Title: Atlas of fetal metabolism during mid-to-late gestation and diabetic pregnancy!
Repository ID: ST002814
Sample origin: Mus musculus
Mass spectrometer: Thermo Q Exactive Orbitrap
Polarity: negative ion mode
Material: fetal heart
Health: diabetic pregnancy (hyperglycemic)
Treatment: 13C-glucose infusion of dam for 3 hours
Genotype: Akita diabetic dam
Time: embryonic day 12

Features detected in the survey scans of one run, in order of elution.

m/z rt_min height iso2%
253.0852 14.86 1.1e4 -
94.9914 14.92 2.4e5 -
167.0522 14.92 1.1e4 -
105.9343 14.98 2.7e4 -
134.9714 14.98 1.4e4 -
166.0602 14.98 9.6e3 -
215.0459 15.03 2.0e4 -
266.0370 15.03 1.2e4 -
182.9550 15.09 7.2e4 -
182.9544 15.09 6.3e4 -
184.9328 15.09 2.2e4 -
184.9363 15.09 1.9e4 -
174.9164 15.09 1.4e4 -
355.0963 15.09 1.3e4 -
75.9930 15.09 8.7e3 -
182.8962 15.15 5.1e4 -
258.0034 15.15 3.2e4 -
182.9794 15.15 2.0e4 -
182.9434 15.15 1.8e4 -
240.8886 15.15 1.1e4 -
176.9405 15.21 3.6e4 -
182.9276 15.21 2.2e4 -
183.0276 15.27 3.9e4 -
235.1803 15.27 8.6e3 -
242.9126 15.33 1.1e4 -
238.9473 15.33 9.2e3 -
183.0023 15.33 8.8e3 -
280.8720 15.38 1.3e4 -
175.9315 15.38 1.2e4 -
182.9301 15.44 3.4e4 -
258.8905 15.44 1.9e4 -
297.1518 15.44 1.3e4 -
312.9120 15.44 1.2e4 -
478.7885 15.44 1.2e4 -
192.9181 15.50 3.1e4 -
183.0270 15.55 4.1e4 -
284.0474 15.55 1.4e4 -
261.1485 15.55 1.3e4 -
347.9861 15.55 1.2e4 -
290.0159 15.61 1.6e4 -
377.1404 15.61 1.4e4 -
250.0355 15.67 1.1e5 -
406.9005 15.67 1.7e4 -
172.9158 15.67 1.4e4 -
206.0454 15.84 1.2e5 -
136.9480 15.84 2.3e4 -
156.9472 15.90 2.0e4 -
214.9324 15.90 1.4e4 -
172.9751 15.90 1.1e4 -
447.9939 15.90 1.0e4 -
132.9826 15.96 1.2e4 -
74.9922 16.07 4.5e4 -
134.9595 16.07 3.8e4 -
188.9531 16.07 1.3e4 -
194.9386 16.07 9.7e3 -
182.9300 16.13 3.3e4 -
158.9744 16.13 2.1e4 -
240.0212 16.13 1.3e4 -
166.0292 16.13 1.2e4 -
297.2420 16.13 9.0e3 -
168.0569 16.13 8.6e3 -
182.9351 16.19 7.6e4 -
148.9602 16.19 2.1e4 -
182.9548 16.24 7.0e4 -
314.8847 16.24 3.2e4 -
268.0701 16.24 3.0e4 -
288.0692 16.24 2.2e4 -
274.9175 16.24 1.1e4 -
292.9151 16.30 9.6e3 -
190.9174 16.36 1.5e4 -
234.9250 16.36 1.4e4 -
148.0599 16.36 9.2e3 -
183.0273 16.41 5.8e4 -
168.9596 16.41 3.4e4 -
305.9930 16.41 2.1e4 -
185.0261 16.41 2.0e4 -
118.0074 16.41 1.3e4 -
224.9465 16.41 1.0e4 -
334.0415 16.41 8.7e3 -
90.9698 16.47 1.7e5 -
254.9180 16.47 9.5e4 -
328.9236 16.47 5.7e4 -
182.8984 16.47 4.1e4 -
250.9465 16.53 1.3e5 -
142.9615 16.53 1.6e4 -
251.9460 16.53 1.5e4 -
212.9491 16.53 1.4e4 -
172.9688 16.58 1.7e5 -
182.8967 16.58 4.7e4 -
182.9302 16.58 4.1e4 -
182.9962 16.58 2.7e4 -
76.9898 16.58 1.0e4 -
166.0454 16.58 9.0e3 -
280.9042 16.64 1.9e4 -
288.8939 16.64 1.4e4 -
72.9682 16.64 1.2e4 -
183.0294 16.70 6.1e4 -
296.8992 16.70 1.0e4 -
332.8947 16.75 1.4e4 -
146.9644 16.75 1.1e4 -
268.9191 16.75 1.0e4 -
366.0456 16.75 9.6e3 -
133.0167 16.75 9.0e3 -
154.9581 16.82 3.8e4 -
154.9706 16.82 2.6e4 -
276.9003 16.82 1.6e4 -
141.9648 16.82 1.4e4 -
354.8770 16.87 2.4e4 -
180.0651 16.87 9.0e3 -
328.8860 16.87 8.8e3 -
183.0273 16.92 4.3e4 -
152.9819 16.92 2.1e4 -
256.8893 16.92 1.6e4 -
354.0405 16.92 1.3e4 -
196.9398 16.92 1.2e4 -
198.9480 16.92 1.1e4 -
83.9926 16.92 9.3e3 -
322.8608 16.92 9.0e3 -
255.9175 16.99 1.2e4 -
238.8903 17.04 1.6e4 -
252.9424 17.04 1.6e4 -
232.9483 17.04 1.3e4 -
296.8811 17.04 1.2e4 -
138.9812 17.04 9.6e3 -
371.9640 17.10 1.1e4 -
132.9655 17.10 9.1e3 -
156.9415 17.16 1.7e5 -
192.9742 17.16 1.7e4 -
356.8658 17.16 1.1e4 -
388.0277 17.16 1.0e4 -
140.9639 17.21 9.9e4 -
183.0299 17.21 3.8e4 -
194.9630 17.21 1.6e4 -
254.9300 17.21 1.6e4 -
299.8622 17.21 1.4e4 -
336.8663 17.21 1.3e4 -
316.0434 17.27 1.7e4 -
234.9314 17.27 1.6e4 -
194.9509 17.33 1.1e5 -
294.9103 17.33 3.3e4 -
208.9522 17.33 1.1e4 -
320.8893 17.33 1.0e4 -
182.8959 17.38 4.7e4 -
272.0176 17.38 3.5e4 -
346.8754 17.38 1.3e4 -
237.1331 17.38 1.2e4 -
231.9138 17.38 1.1e4 -
440.0049 17.38 8.7e3 -
114.9500 17.44 2.6e4 -
184.8925 17.44 1.7e4 -
113.0340 17.44 1.0e4 -
327.9835 17.44 1.0e4 -
125.0340 17.44 8.7e3 -
234.9436 17.49 4.6e4 -
181.9573 17.49 1.3e4 -
209.0892 17.49 1.2e4 -
411.9563 17.49 1.1e4 -
300.9033 17.56 2.2e4 -
258.9468 17.56 1.6e4 -
247.9295 17.56 1.2e4 -
306.8960 17.61 3.0e4 -
189.9572 17.61 1.7e4 -
298.9392 17.61 1.3e4 -
222.9136 17.67 1.2e5 -
180.9566 17.67 8.8e4 -
206.9360 17.67 1.5e4 -
234.9559 17.67 1.3e4 -
271.9069 17.67 1.3e4 -
253.0793 17.67 1.2e4 -
346.8433 17.67 1.1e4 -
342.8712 17.67 1.1e4 -
204.9118 17.73 8.7e4 -
290.0281 17.73 5.7e4 -
300.9153 17.73 3.1e4 -
247.9108 17.73 1.7e4 -
260.9225 17.73 1.6e4 -
448.8343 17.73 1.5e4 -
248.9264 17.73 1.5e4 -
282.9047 17.73 1.3e4 -
344.8514 17.73 1.0e4 -
227.9146 17.73 8.9e3 -
410.8227 17.73 8.6e3 -
246.9287 17.78 9.9e4 -
312.0099 17.78 8.4e4 -
182.9559 17.78 7.5e4 -
244.9046 17.78 6.7e4 -
224.9144 17.78 6.4e4 -
312.9005 17.78 4.7e4 -
288.8855 17.78 3.3e4 -
146.9644 17.78 1.8e4 -
355.9994 17.78 1.6e4 -
426.8527 17.78 1.6e4 -
382.8629 17.78 1.2e4 -
248.0788 17.78 1.1e4 -
83.0235 17.78 9.0e3 -
244.9460 17.78 8.7e3 -
266.9281 17.84 1.2e5 -
328.8777 17.84 8.1e4 -
310.8763 17.84 6.8e4 -
377.9813 17.84 6.3e4 -
264.9073 17.84 5.4e4 -
262.9068 17.84 5.2e4 -
352.8925 17.84 3.4e4 -
300.8928 17.84 1.5e4 -
454.8382 17.84 1.4e4 -
286.9214 17.84 1.4e4 -
332.8996 17.89 6.5e4 -
394.8487 17.89 5.9e4 -
416.8403 17.89 5.8e4 -
306.9205 17.89 5.2e4 -
370.8710 17.89 4.6e4 -
434.8409 17.89 4.2e4 -
250.9194 17.89 4.2e4 -
418.8645 17.89 4.0e4 -
330.8790 17.89 3.3e4 -
417.9736 17.89 3.1e4 -
500.8113 17.89 2.9e4 -
378.8717 17.89 2.4e4 -
611.9540 17.89 2.2e4 -
238.9119 17.89 2.1e4 -
304.8998 17.89 2.0e4 -
606.7763 17.89 2.0e4 -
505.9892 17.89 1.4e4 -
412.8841 17.89 1.4e4 -
524.8281 17.89 1.3e4 -
318.8868 17.89 1.3e4 -
527.9706 17.89 1.3e4 -
372.8917 17.96 9.1e4 -
344.8755 17.96 8.2e4 -
364.8716 17.96 8.0e4 -
291.8941 17.96 8.0e4 -
438.8631 17.96 7.3e4 -
311.8900 17.96 7.0e4 -
366.8832 17.96 6.4e4 -
397.8574 17.96 6.4e4 -
336.8871 17.96 6.3e4 -
356.8834 17.96 5.8e4 -
303.9010 17.96 5.5e4 -
478.8551 17.96 5.1e4 -
417.8532 17.96 4.8e4 -
436.8426 17.96 4.6e4 -
355.8709 17.96 4.5e4 -
389.8687 17.96 4.4e4 -
470.8347 17.96 3.6e4 -
456.8320 17.96 3.5e4 -
376.8631 17.96 3.2e4 -
375.8672 17.96 3.1e4 -
283.9051 17.96 2.9e4 -
373.8833 17.96 2.9e4 -
210.0789 17.96 2.7e4 -
589.9086 17.96 2.6e4 -
258.9081 17.96 2.5e4 -
522.8035 17.96 2.2e4 -
483.9446 17.96 2.1e4 -
432.8566 17.96 2.1e4 -
239.9283 17.96 2.0e4 -
564.7880 17.96 2.0e4 -
184.9347 17.96 2.0e4 -
313.9008 17.96 1.9e4 -
562.7961 17.96 1.8e4 -
160.9477 17.96 1.5e4 -
330.8952 17.96 1.5e4 -
193.1064 17.96 1.4e4 -
450.8394 18.01 6.0e4 -
505.8316 18.01 5.8e4 -
495.8327 18.01 5.7e4 -
419.8646 18.01 5.4e4 -
409.8649 18.01 5.0e4 -
452.8504 18.01 4.7e4 -
333.8969 18.01 4.5e4 -
386.8792 18.01 4.4e4 -
515.8287 18.01 4.3e4 -
523.8169 18.01 4.2e4 -
556.8026 18.01 4.2e4 -
538.8180 18.01 3.9e4 -
399.8684 18.01 3.9e4 -
462.8470 18.01 3.9e4 -
503.8211 18.01 3.9e4 -
442.8500 18.01 3.7e4 -
485.8362 18.01 3.5e4 -
609.7853 18.01 3.5e4 -
548.8136 18.01 3.4e4 -
662.7688 18.01 3.0e4 -
101.9792 18.01 2.5e4 -
184.9528 18.01 2.4e4 -
346.8868 18.01 2.4e4 -
482.8267 18.01 2.3e4 -
449.8416 18.01 2.2e4 -
254.0692 18.01 1.4e4 -
758.7488 18.06 4.6e4 -
558.8138 18.06 4.2e4 -
644.7820 18.06 3.3e4 -
750.7462 18.06 2.3e4 -
472.8475 18.06 2.0e4 -
611.7950 18.06 1.9e4 -
768.7317 18.06 1.8e4 -
800.7224 18.06 1.5e4 -
601.8019 18.12 8.2e4 -
91.6367 18.12 2.5e4 -
109.0391 18.12 1.9e4 -
717.7597 18.12 1.7e4 -
738.7528 18.18 2.0e5 -
632.7883 18.18 1.9e5 -
654.7843 18.18 1.6e5 -
100.9568 18.18 1.3e5 -
950.6829 18.18 6.3e4 -
182.8963 18.18 6.1e4 -
825.2235 18.18 3.8e4 -
817.3937 18.18 3.6e4 -
769.7670 18.18 3.5e4 -
944.0171 18.18 3.4e4 -
648.1144 18.18 3.1e4 -
771.7393 18.24 2.1e5 -
100.9719 18.24 2.1e5 -
100.9939 18.24 1.8e5 -
908.7019 18.24 1.3e5 -
182.9343 18.24 8.0e4 -
100.9908 18.24 7.0e4 -
813.7296 18.24 6.7e4 -
613.2952 18.24 6.4e4 -
643.7937 18.24 6.4e4 -
746.7472 18.24 5.7e4 -
852.7115 18.24 4.5e4 -
878.2043 18.24 3.3e4 -
803.0676 18.24 3.3e4 -
708.2670 18.24 2.5e4 -
79.8632 18.24 2.4e4 -
117.0540 18.24 2.2e4 -
789.3997 18.29 1.3e5 -
122.9696 18.29 1.1e5 -
526.8251 18.29 1.1e5 -
838.0537 18.29 9.8e4 -
401.3678 18.29 9.5e4 -
767.4101 18.29 9.3e4 -
983.6669 18.29 9.1e4 -
789.7343 18.29 5.6e4 -
202.9512 18.29 5.6e4 -
122.9556 18.29 5.2e4 -
140.9821 18.29 4.5e4 -
228.8965 18.29 4.2e4 -
166.9615 18.29 4.1e4 -
683.7700 18.29 3.8e4 -
792.2372 18.29 3.5e4 -
810.0664 18.29 3.3e4 -
774.7455 18.29 3.3e4 -
537.8295 18.29 3.3e4 -
838.3856 18.29 3.2e4 -
833.7398 18.29 3.0e4 -
919.6930 18.29 2.9e4 -
830.7317 18.29 2.5e4 -
147.9611 18.35 2.2e5 -
122.9498 18.35 1.9e5 -
188.9659 18.35 1.8e5 -
165.9717 18.35 1.8e5 -
200.9558 18.35 1.7e5 -
683.4357 18.35 1.4e5 -
228.9680 18.35 1.3e5 -
440.8838 18.35 1.3e5 -
348.3858 18.35 1.3e5 -
844.7181 18.35 1.3e5 -
122.9292 18.35 1.2e5 -
877.7032 18.35 1.2e5 -
754.0787 18.35 1.1e5 -
190.9534 18.35 1.1e5 -
164.9764 18.35 1.1e5 -
228.9560 18.35 1.0e5 -
166.9791 18.35 1.0e5 -
122.9577 18.35 9.9e4 -
707.7663 18.35 9.3e4 -
897.7002 18.35 9.1e4 -
256.9256 18.35 8.8e4 -
163.9925 18.35 7.5e4 -
162.9810 18.35 7.5e4 -
359.8901 18.35 7.4e4 -
184.9936 18.35 7.2e4 -
895.3645 18.35 7.2e4 -
189.0053 18.35 7.2e4 -
666.2774 18.35 6.9e4 -
866.7121 18.35 6.9e4 -
652.7865 18.35 6.8e4 -
719.2596 18.35 6.8e4 -
399.8820 18.35 6.3e4 -
294.9195 18.35 6.1e4 -
228.8391 18.35 6.1e4 -
749.7578 18.35 6.0e4 -
294.8850 18.35 5.7e4 -
140.9707 18.35 5.4e4 -
184.9743 18.35 5.2e4 -
590.8119 18.35 5.0e4 -
449.8589 18.35 4.8e4 -
206.9802 18.35 4.7e4 -
767.7442 18.35 4.6e4 -
972.6748 18.35 4.6e4 -
149.9768 18.35 4.6e4 -
99.0047 18.35 4.4e4 -
780.7569 18.35 4.3e4 -
206.9378 18.35 4.3e4 -
860.3761 18.35 3.6e4 -
898.2031 18.35 3.5e4 -
296.9176 18.35 3.5e4 -
